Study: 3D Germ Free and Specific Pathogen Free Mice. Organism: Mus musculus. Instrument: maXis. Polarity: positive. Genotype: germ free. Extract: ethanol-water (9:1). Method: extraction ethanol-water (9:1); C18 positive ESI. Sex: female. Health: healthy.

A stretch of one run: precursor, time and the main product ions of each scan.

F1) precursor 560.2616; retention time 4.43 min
84.083:170 129.111:126 176.105:107 188.140:105 213.093:107 227.103:99 277.119:130 289.972:97 296.877:101 298.953:124 300.129:99 330.220:128 357.195:95 370.098:97 389.066:118 413.263:97 449.155:145 451.484:109 476.275:128 536.250:112 544.364:114 560.256:999

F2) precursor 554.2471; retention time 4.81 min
120.084:114 145.104:105 148.007:85 166.044:85 229.150:84 242.922:85 244.129:100 251.117:101 272.095:130 395.260:176 413.269:163 437.145:85 484.252:166 485.270:126 502.253:167 503.264:133 520.273:118 521.270:140 524.963:91 536.225:264 551.562:95 554.243:999

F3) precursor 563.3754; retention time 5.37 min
150.065:98 164.936:93 190.863:133 225.106:97 253.821:104 290.107:113 303.999:100 317.163:113 319.049:93 325.053:120 337.101:108 344.661:109 361.994:115 383.156:118 385.011:98 415.063:129 453.010:117 486.231:115 523.279:102 553.203:122 559.147:115 563.378:999

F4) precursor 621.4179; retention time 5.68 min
129.098:130 132.984:132 140.077:113 151.997:120 184.083:134 243.130:127 253.103:115 254.074:139 257.144:125 269.107:120 280.152:165 305.144:120 334.973:172 342.918:132 367.240:113 404.145:127 409.184:113 409.252:113 486.950:163 560.177:113 619.148:134 621.420:999

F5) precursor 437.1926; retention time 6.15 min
84.081:85 107.090:82 134.101:82 166.077:80 189.126:77 201.125:77 202.105:92 235.157:82 235.184:86 247.051:73 247.167:83 251.122:86 279.111:79 281.968:82 282.085:97 284.092:95 303.119:88 317.181:82 337.114:82 337.152:82 371.185:124 437.193:999

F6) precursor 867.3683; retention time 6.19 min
119.089:31 295.122:30 428.321:33 437.192:115 453.167:999 454.168:276 455.165:122 456.170:50 457.245:43 495.169:30

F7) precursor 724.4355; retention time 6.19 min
121.104:78 184.070:74 187.143:74 237.120:77 238.110:73 302.676:67 305.699:78 343.131:85 357.199:67 363.129:77 370.194:97 422.074:81 422.920:67 437.192:999 438.196:323 439.198:217 501.190:87 514.089:70 520.228:69 595.155:67 607.032:77 705.173:69

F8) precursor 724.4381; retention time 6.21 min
122.057:82 150.094:76 159.099:85 184.072:74 233.079:78 243.031:92 259.115:89 343.139:74 377.674:96 393.029:78 397.938:82 400.982:81 414.237:92 437.193:999 438.199:225 438.269:93 439.210:136 454.204:78 524.212:72 525.214:89 530.095:86 534.025:88

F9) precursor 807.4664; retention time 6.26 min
142.915:134 184.074:117 223.101:122 245.075:119 259.211:101 270.926:98 294.031:93 337.266:113 377.196:101 391.246:95 393.195:93 393.261:131 394.273:215 408.240:96 413.288:98 433.112:91 437.195:999 438.192:144 439.198:101 444.249:95 626.986:110 685.263:100

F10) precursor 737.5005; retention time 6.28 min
184.074:145 187.095:62 236.133:71 284.129:77 312.135:79 347.168:65 350.186:89 369.193:80 405.985:87 431.975:70 443.227:78 450.332:84 461.247:65 461.303:80 489.089:68 493.829:69 580.974:74 597.059:66 609.720:64 652.247:65 735.353:66 737.503:999

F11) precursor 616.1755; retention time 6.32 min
118.091:161 161.006:125 170.085:133 188.951:115 189.137:123 269.100:121 282.055:123 297.264:105 318.202:102 341.029:100 342.039:115 407.232:100 412.052:105 443.085:115 461.192:107 473.307:135 519.028:129 537.241:119 557.169:356 558.311:109 559.195:105 616.175:999

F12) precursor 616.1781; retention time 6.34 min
165.067:58 181.029:66 184.074:58 186.101:72 199.092:60 201.156:65 306.002:57 349.227:58 414.205:63 421.997:77 451.311:57 483.207:73 498.143:62 550.187:61 555.160:65 557.160:215 558.162:119 559.177:61 572.372:57 574.166:84 614.171:233 616.178:999

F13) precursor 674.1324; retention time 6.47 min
121.055:92 138.943:91 182.085:91 184.073:160 194.092:92 335.144:95 337.163:109 352.201:100 359.220:89 393.265:115 498.154:94 521.159:172 535.965:91 539.140:91 595.159:116 596.188:101 616.176:999 617.183:536 617.282:92 656.154:130 657.191:92 658.174:142

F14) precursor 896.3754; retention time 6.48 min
184.081:138 216.052:160 219.116:131 375.125:122 427.121:131 437.698:146 457.123:133 461.169:135 474.199:124 497.348:122 537.420:138 603.228:129 611.222:124 616.174:999 616.244:129 617.177:546 617.237:162 619.185:127 638.149:133 678.146:129 692.148:142 816.272:135

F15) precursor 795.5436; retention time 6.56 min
86.096:151 96.979:131 143.033:165 144.930:120 184.074:539 184.107:120 219.148:142 233.178:126 241.030:122 254.858:192 265.098:153 293.217:153 314.172:131 401.222:219 408.257:162 419.237:156 423.273:135 473.200:122 515.180:124 518.787:120 753.253:147 795.543:999

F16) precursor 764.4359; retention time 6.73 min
61.019:84 85.029:107 99.030:96 125.004:86 183.105:102 184.074:999 185.081:86 277.149:107 313.281:86 333.084:80 339.302:102 347.190:132 350.085:93 391.244:212 392.252:97 397.225:90 451.307:97 469.289:86 480.301:89 590.379:89 762.426:82 764.427:136

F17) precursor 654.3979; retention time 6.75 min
142.056:68 183.973:79 184.074:999 185.077:201 339.287:72 341.222:81 347.183:158 359.219:75 360.105:70 390.232:71 435.306:82 555.169:99 557.165:210 558.169:110 614.174:231 615.181:75 616.177:780 617.180:379 618.378:84 619.388:112 652.395:81 652.433:71

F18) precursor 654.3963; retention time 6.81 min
125.001:87 166.059:78 183.830:94 184.074:999 185.075:164 186.093:74 219.060:87 242.102:81 325.129:78 345.171:90 362.130:77 367.278:108 371.159:86 475.100:85 515.822:76 557.152:77 558.165:87 616.175:968 617.175:215 618.369:221 619.903:91 636.393:86

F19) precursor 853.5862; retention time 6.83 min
104.107:109 141.079:99 156.083:83 175.133:144 184.072:124 185.077:84 275.058:84 291.931:94 327.160:83 339.239:113 413.146:90 459.244:190 478.325:90 483.285:90 496.339:106 518.318:453 519.325:90 520.316:89 576.283:83 612.196:126 615.377:83 853.583:999

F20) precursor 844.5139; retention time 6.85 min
86.094:132 104.109:507 117.092:184 184.075:705 185.079:121 354.941:111 459.250:223 460.249:114 460.355:107 478.326:130 498.312:137 511.277:130 518.322:999 519.329:314 534.306:111 537.396:159 559.430:112 647.302:114 669.504:121 781.363:107 825.517:112 844.518:259

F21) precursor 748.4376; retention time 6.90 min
105.110:107 109.101:99 123.118:89 149.036:91 168.904:90 184.074:999 185.083:107 339.286:94 367.277:114 413.326:94 418.285:96 422.201:94 553.399:97 560.191:100 570.936:91 576.392:99 580.183:104 587.079:87 607.546:86 688.122:84 746.416:100 748.438:147

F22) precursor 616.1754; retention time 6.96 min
101.062:61 124.995:59 173.998:60 184.043:54 184.074:508 185.076:82 191.126:54 279.030:63 290.930:57 293.240:60 311.279:53 349.167:56 475.156:55 476.249:61 493.574:57 498.145:75 498.200:52 518.665:64 557.163:300 558.168:170 594.377:60 616.176:999

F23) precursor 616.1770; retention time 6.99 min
108.937:65 125.005:73 145.107:79 184.073:593 258.179:74 289.262:73 301.209:77 319.222:229 319.359:69 338.274:64 435.279:154 441.237:72 543.144:79 551.507:66 557.164:207 557.438:67 558.167:109 559.168:116 559.268:129 613.033:78 614.189:100 616.177:999

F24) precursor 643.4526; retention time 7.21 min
121.069:118 125.011:132 184.075:341 201.086:115 242.285:251 247.155:127 267.297:120 297.183:132 299.190:110 317.209:999 318.213:235 339.159:137 344.245:117 349.156:117 349.233:917 350.238:190 359.235:129 377.203:108 461.317:111 485.364:111 489.287:125 585.333:151

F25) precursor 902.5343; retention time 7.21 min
95.093:81 104.105:97 136.067:75 178.126:98 184.074:999 237.176:80 251.124:70 275.097:135 384.161:84 429.239:74 574.306:72 603.328:93 628.260:81 639.330:70 678.142:76 847.270:82 850.560:78 882.505:98 884.527:106 898.406:76 900.524:142 902.533:168

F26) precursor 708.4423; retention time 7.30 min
86.098:40 113.137:41 123.118:39 124.086:54 168.202:40 184.074:999 185.076:61 191.071:40 312.082:52 317.208:45 365.131:101 366.140:43 373.233:62 391.281:41 478.338:52 549.399:47 567.385:51 652.109:48 658.420:142 658.562:53 659.404:71 706.419:40

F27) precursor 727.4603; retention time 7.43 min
93.081:163 104.108:141 124.940:211 133.060:143 184.073:999 186.093:158 231.132:168 239.038:143 307.153:151 338.661:143 341.323:166 343.216:168 380.240:279 443.260:153 449.362:156 467.329:181 497.761:153 545.341:228 565.374:148 602.257:156 647.129:161 649.675:156

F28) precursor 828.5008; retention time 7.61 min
91.891:109 96.046:145 131.085:155 153.075:107 184.075:999 185.083:214 289.153:98 337.277:118 454.386:103 493.124:102 537.399:209 553.376:100 568.393:112 618.377:121 636.373:103 640.376:103 653.458:98 687.477:107 691.406:112 691.516:111 810.478:193 828.489:384

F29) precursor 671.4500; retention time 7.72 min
109.099:51 125.058:54 137.061:56 137.133:55 142.941:50 177.124:60 184.072:327 218.096:55 228.270:53 240.136:52 296.151:56 319.216:51 321.319:60 347.120:50 347.218:999 347.269:70 348.220:275 351.254:56 389.196:50 462.174:55 477.360:163 531.361:85

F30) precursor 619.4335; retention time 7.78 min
83.052:169 98.988:142 105.075:165 109.105:185 137.059:142 145.999:182 184.073:794 191.107:147 213.892:142 231.083:216 272.942:169 304.155:171 319.229:240 321.237:202 366.292:147 449.332:147 479.356:156 482.345:211 502.322:249 557.158:196 617.175:458 619.438:999

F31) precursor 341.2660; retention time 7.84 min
75.876:148 87.026:124 88.960:131 99.079:135 104.014:151 105.073:153 106.088:160 109.101:153 115.054:164 131.081:151 135.115:120 137.149:144 143.083:126 147.118:102 151.109:140 153.006:177 178.083:160 193.190:100 205.125:131 240.261:155 284.276:100 341.265:999

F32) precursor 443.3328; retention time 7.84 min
96.133:97 123.124:95 135.120:121 140.961:95 150.021:97 150.955:93 154.940:95 163.152:127 165.102:123 184.072:217 191.041:101 194.118:105 195.104:110 209.053:133 224.105:101 275.259:136 278.169:110 311.191:99 351.235:103 354.128:114 371.116:110 443.335:999

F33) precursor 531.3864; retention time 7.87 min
86.099:121 89.059:133 115.020:124 143.017:94 147.050:121 147.101:92 154.996:97 176.031:100 176.112:95 185.088:102 211.096:99 217.114:94 218.989:99 232.133:99 267.075:112 280.151:97 327.851:116 330.010:107 348.302:92 521.634:106 529.216:95 531.387:999

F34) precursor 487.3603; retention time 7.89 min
73.995:69 126.992:69 142.947:153 152.993:78 157.020:94 164.918:91 167.996:80 180.930:58 184.082:83 193.096:70 224.096:83 235.129:63 254.138:76 264.124:58 297.216:80 298.272:87 351.071:103 351.243:66 364.172:66 367.784:77 453.310:69 487.360:999

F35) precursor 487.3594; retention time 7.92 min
131.002:66 131.088:67 182.058:67 183.038:76 184.068:92 191.033:77 207.055:83 239.093:76 243.139:76 283.053:82 311.180:65 314.203:77 316.081:69 325.135:90 343.065:70 357.236:83 377.299:66 383.300:100 393.174:73 428.111:63 478.312:113 487.357:999

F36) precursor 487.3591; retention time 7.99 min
85.059:82 87.100:117 113.001:117 123.127:144 143.086:102 160.139:84 169.075:90 190.120:108 193.990:86 202.071:102 213.018:100 221.151:86 223.166:99 235.166:86 239.087:82 336.160:111 367.194:82 377.200:93 390.299:79 479.326:102 484.239:88 487.360:999

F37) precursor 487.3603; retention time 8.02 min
63.996:90 87.100:95 118.091:114 118.922:86 123.050:140 149.136:79 167.014:91 176.078:112 181.123:116 183.124:93 236.139:86 239.121:86 264.121:83 289.190:100 338.201:178 347.139:81 371.270:98 374.275:79 431.270:100 476.523:90 485.289:148 487.357:999

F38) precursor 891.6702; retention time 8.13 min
88.040:39 89.059:45 184.073:504 263.234:54 275.154:39 341.302:100 379.957:45 393.171:47 439.364:42 459.690:47 465.346:50 482.709:47 537.394:999 538.397:470 539.395:231 659.389:42 664.598:41 689.483:48 832.488:47 872.566:44 888.544:44 889.564:55

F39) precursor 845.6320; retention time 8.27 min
151.080:63 160.905:59 184.074:999 185.079:75 203.110:55 217.765:54 253.144:55 331.225:330 332.228:140 333.225:67 341.307:101 393.305:58 537.396:764 537.471:109 538.397:220 539.395:78 669.459:73 792.472:58 826.525:59 828.522:55 829.523:57 832.567:59

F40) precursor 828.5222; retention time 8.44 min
117.071:63 133.106:57 140.070:61 184.074:999 185.131:69 212.062:67 315.199:65 340.295:65 349.123:57 373.209:103 537.397:84 555.415:68 611.473:69 679.789:61 711.438:58 711.475:64 767.463:64 795.602:63 811.560:63 812.537:150 814.561:59 828.525:65

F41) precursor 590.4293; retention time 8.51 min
108.087:260 115.075:275 117.092:317 130.157:303 140.904:256 148.053:355 175.131:544 184.078:293 186.904:298 231.141:275 233.170:360 257.065:251 263.156:246 284.138:237 287.199:275 337.280:251 367.264:279 368.280:279 418.271:417 529.386:265 534.335:450 590.430:999

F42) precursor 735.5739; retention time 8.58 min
95.076:56 107.972:55 109.852:53 121.137:56 155.056:68 175.128:53 184.073:483 185.076:94 185.104:49 186.079:54 186.104:57 262.712:53 316.293:53 333.245:103 377.264:81 377.308:62 379.283:999 380.287:271 437.288:50 443.261:62 456.699:60 679.416:67

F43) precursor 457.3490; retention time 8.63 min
51.988:28 117.071:45 118.086:33 130.085:31 135.118:36 144.105:29 177.177:39 184.075:26 203.183:27 263.979:30 267.163:31 283.301:42 311.244:29 313.278:35 325.218:26 343.323:27 357.154:28 366.299:31 380.318:29 414.264:28 455.332:42 457.349:999

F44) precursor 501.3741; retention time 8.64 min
95.053:181 111.074:131 125.084:131 165.054:104 165.092:147 169.085:164 179.076:129 181.134:139 193.102:137 195.066:110 199.095:104 251.158:125 274.877:104 277.003:118 370.450:106 375.279:108 413.212:104 442.294:131 447.253:108 468.361:116 476.957:108 501.374:999

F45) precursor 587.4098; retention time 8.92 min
105.057:139 119.962:130 166.985:159 190.103:150 218.164:130 234.147:154 245.143:139 262.140:172 263.153:191 280.154:432 326.240:137 421.253:482 431.247:128 431.367:143 469.312:145 470.320:165 476.266:128 485.998:130 530.347:267 584.368:130 585.380:161 587.410:999

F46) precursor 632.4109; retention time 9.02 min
129.091:75 154.127:86 254.106:80 262.146:80 315.127:75 323.157:75 348.142:75 354.338:78 364.126:86 460.264:93 461.267:109 506.348:96 520.288:143 554.387:74 555.402:78 561.354:98 571.388:113 572.394:126 573.400:154 629.410:89 630.389:110 632.411:999

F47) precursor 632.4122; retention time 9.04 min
132.103:69 183.095:69 196.094:70 262.144:69 267.157:78 275.272:84 323.696:78 330.134:82 348.135:85 395.330:72 408.162:122 458.910:71 460.262:222 517.296:82 520.285:109 521.294:95 572.395:225 573.402:135 575.360:160 629.415:101 630.402:156 632.412:999

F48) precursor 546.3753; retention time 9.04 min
133.067:174 147.077:142 159.052:133 163.070:131 207.063:178 209.105:127 216.069:146 220.073:148 234.150:163 244.148:146 290.829:127 377.201:150 378.236:150 419.210:150 431.239:144 434.252:396 436.232:138 437.215:165 504.342:138 543.297:358 544.366:140 546.378:999

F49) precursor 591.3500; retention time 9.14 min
51.081:154 99.044:165 113.078:168 199.118:147 205.163:154 235.135:202 236.130:392 255.106:136 263.131:433 264.125:242 281.135:245 282.141:143 286.150:143 322.166:197 367.157:159 378.309:154 531.328:186 588.339:208 588.662:145 589.382:147 589.431:143 591.353:999

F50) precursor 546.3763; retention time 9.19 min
108.086:150 137.131:128 220.130:156 236.751:126 252.032:147 276.165:150 321.127:132 322.165:271 337.236:150 357.309:154 360.209:141 415.242:126 415.773:175 416.250:208 419.323:143 432.245:184 434.250:208 441.312:128 524.832:141 536.647:137 544.360:225 546.375:999

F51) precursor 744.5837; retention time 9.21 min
77.042:173 89.062:175 94.859:139 113.130:129 133.085:193 140.071:121 184.074:999 185.075:157 241.120:137 283.141:127 283.265:123 312.234:123 351.937:145 409.249:121 478.331:133 501.508:135 562.444:163 605.542:167 605.588:193 607.548:151 742.497:133 744.583:145

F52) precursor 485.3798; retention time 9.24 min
90.079:87 132.991:119 139.075:104 146.081:102 192.973:129 219.991:117 227.202:99 231.205:109 241.151:179 248.065:82 293.142:97 304.991:142 341.304:82 344.935:176 385.238:102 410.899:139 423.330:77 445.301:109 482.548:109 483.387:89 483.806:85 485.382:999

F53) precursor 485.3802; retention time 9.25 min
79.049:150 107.049:115 108.960:124 109.105:115 122.081:166 124.088:138 142.981:122 159.102:122 164.924:136 214.099:148 215.022:145 216.260:115 221.139:117 293.159:134 370.018:127 447.342:131 469.063:131 482.238:124 482.380:134 483.351:120 483.392:120 485.382:999

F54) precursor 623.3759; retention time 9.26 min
115.080:121 184.072:260 239.089:312 242.288:117 261.045:143 277.222:163 289.204:167 293.173:121 294.133:145 300.984:215 313.165:208 313.274:117 381.183:121 421.261:173 437.271:150 463.300:180 535.285:121 620.392:126 621.367:182 621.406:180 621.461:137 623.380:999

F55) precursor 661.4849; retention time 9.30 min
87.082:133 134.078:125 137.131:106 151.117:124 175.130:168 177.114:147 178.094:125 184.897:125 187.095:118 233.179:164 234.176:104 296.258:108 307.186:118 365.224:134 376.181:117 495.346:117 503.499:111 545.176:115 607.395:168 659.416:133 659.457:136 661.487:999

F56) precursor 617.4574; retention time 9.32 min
109.113:89 123.114:88 151.067:95 200.084:104 224.221:86 226.866:98 231.159:99 311.146:88 323.260:98 333.276:88 381.291:116 423.281:86 425.315:88 439.760:86 467.101:95 469.166:101 519.354:91 557.158:129 557.394:126 558.381:96 615.589:123 617.461:999

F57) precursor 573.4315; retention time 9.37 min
139.082:117 141.088:146 153.023:163 161.094:119 164.070:140 184.099:134 191.006:113 199.073:131 223.095:117 234.100:134 268.826:125 288.150:108 293.247:106 297.137:115 299.125:113 302.825:121 330.130:123 343.213:115 365.129:142 416.839:113 461.292:113 573.433:999

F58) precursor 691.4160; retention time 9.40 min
120.970:178 163.088:150 166.090:188 175.130:140 184.072:440 184.110:193 193.157:133 207.149:150 234.803:157 238.156:152 279.119:152 352.130:171 384.340:138 385.233:140 410.181:136 445.190:288 486.963:133 505.346:181 523.297:133 670.408:133 687.584:166 691.415:999

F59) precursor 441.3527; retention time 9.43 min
111.080:105 137.133:140 138.901:93 167.011:101 174.969:85 178.165:85 184.894:130 209.113:87 219.178:93 225.219:109 231.074:164 239.114:89 240.228:111 245.112:115 255.982:89 309.300:101 328.188:91 338.950:91 367.197:95 369.188:87 439.355:154 441.356:999

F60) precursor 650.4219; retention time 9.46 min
117.090:146 143.067:136 185.072:144 215.164:131 237.069:146 260.114:224 284.148:476 340.174:157 344.193:166 396.270:530 397.280:338 415.286:207 456.300:174 476.201:136 479.260:138 480.811:155 530.388:183 568.417:299 590.399:999 590.543:168 647.447:177 650.422:732

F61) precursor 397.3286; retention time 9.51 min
80.946:117 117.968:142 130.132:142 165.090:110 174.032:148 195.911:100 200.025:104 207.215:83 210.090:94 223.018:96 241.194:100 248.962:125 267.138:108 295.188:129 296.289:98 311.181:114 315.216:83 341.264:83 355.657:133 377.362:137 395.216:92 397.327:999

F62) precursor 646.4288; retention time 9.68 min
111.082:54 149.129:50 176.142:53 207.137:100 223.099:67 234.150:128 235.153:79 235.159:74 262.148:69 279.147:55 280.154:226 322.168:79 452.401:51 474.284:125 534.308:115 535.309:109 586.404:230 587.407:157 589.367:52 644.422:176 644.501:83 646.426:999

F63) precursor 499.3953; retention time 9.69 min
156.102:85 179.101:102 220.012:73 221.009:95 221.131:98 226.962:130 286.775:83 300.329:108 343.264:85 346.776:75 383.250:92 397.241:87 398.232:90 399.241:82 406.346:108 427.364:72 460.368:80 488.368:75 496.932:72 496.999:72 497.368:77 499.398:999
